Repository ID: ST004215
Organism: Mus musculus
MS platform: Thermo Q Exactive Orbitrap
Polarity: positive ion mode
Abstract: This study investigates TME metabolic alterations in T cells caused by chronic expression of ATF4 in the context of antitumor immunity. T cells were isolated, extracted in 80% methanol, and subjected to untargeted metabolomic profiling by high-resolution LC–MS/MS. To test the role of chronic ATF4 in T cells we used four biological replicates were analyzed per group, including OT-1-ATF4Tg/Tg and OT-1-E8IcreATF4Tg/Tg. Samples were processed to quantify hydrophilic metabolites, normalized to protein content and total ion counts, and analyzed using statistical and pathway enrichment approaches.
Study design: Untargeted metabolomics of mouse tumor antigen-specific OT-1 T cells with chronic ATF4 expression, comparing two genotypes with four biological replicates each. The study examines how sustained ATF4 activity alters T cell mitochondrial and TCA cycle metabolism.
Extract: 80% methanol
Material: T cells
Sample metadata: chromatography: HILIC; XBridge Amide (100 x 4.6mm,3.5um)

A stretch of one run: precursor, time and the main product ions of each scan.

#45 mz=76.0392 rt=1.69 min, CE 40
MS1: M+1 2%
- 58.065=100
- 76.039=33

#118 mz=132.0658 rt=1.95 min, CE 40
- 69.070=3
- 86.096=100

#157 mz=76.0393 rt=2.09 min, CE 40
- 51.226=32
- 53.298=33
- 55.619=31
- 57.389=28
- 58.065=100
- 67.450=33
- 72.420=29
- 76.039=52

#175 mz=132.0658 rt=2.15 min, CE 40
- 69.070=4
- 86.096=100

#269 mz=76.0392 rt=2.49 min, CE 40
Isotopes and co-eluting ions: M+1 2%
- 58.065=100
- 76.039=32

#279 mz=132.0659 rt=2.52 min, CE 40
- 69.070=5
- 86.096=100

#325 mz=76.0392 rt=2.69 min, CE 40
- 54.182=16
- 54.374=16
- 58.065=100
- 64.407=21
- 76.039=35

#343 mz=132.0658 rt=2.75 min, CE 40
- 69.070=3
- 86.096=100

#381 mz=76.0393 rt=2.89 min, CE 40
- 58.065=100
- 67.493=30
- 69.381=28
- 76.039=33

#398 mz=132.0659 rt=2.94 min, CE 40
- 69.070=5
- 86.096=100

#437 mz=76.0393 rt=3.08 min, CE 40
- 51.085=54
- 55.867=67
- 58.065=100
- 72.551=70
- 76.039=90

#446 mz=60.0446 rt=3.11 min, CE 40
- 53.455=53
- 60.045=100

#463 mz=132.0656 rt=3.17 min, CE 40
- 69.070=4
- 86.096=100

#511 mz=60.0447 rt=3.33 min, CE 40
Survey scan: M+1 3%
- 60.045=100

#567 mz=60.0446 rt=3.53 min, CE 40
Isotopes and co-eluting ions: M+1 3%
- 53.752=60
- 60.045=100

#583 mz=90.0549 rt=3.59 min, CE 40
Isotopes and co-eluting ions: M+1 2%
- 72.081=100
- 90.055=29

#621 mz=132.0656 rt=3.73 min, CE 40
- 69.070=4
- 86.096=100

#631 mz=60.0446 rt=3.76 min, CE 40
- 50.282=81
- 50.955=87
- 51.194=79
- 52.299=86
- 53.210=88
- 53.223=85
- 54.732=100
- 56.964=80
- 57.860=90
- 60.044=94

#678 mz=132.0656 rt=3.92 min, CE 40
- 69.070=3
- 86.096=100

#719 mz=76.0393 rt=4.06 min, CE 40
- 58.065=100
- 74.323=41
- 76.039=77

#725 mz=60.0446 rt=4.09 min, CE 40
- 60.045=100

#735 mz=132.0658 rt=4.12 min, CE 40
- 69.070=5
- 86.096=100

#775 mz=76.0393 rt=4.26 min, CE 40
- 58.065=100
- 76.039=61

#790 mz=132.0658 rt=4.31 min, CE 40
- 69.070=6
- 86.096=100

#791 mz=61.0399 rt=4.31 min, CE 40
- 60.045=13
- 60.718=10
- 60.726=10
- 61.028=14
- 61.040=100

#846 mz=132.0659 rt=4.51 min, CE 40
- 69.070=4
- 86.096=100

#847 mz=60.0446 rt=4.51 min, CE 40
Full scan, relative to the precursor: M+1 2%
- 56.764=75
- 60.045=100

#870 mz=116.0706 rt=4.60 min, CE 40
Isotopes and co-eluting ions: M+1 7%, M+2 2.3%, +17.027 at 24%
- 70.065=100
- 116.071=28

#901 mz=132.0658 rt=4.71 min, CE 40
- 69.070=4
- 86.096=100

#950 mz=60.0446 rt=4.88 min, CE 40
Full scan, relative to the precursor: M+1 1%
- 60.045=100
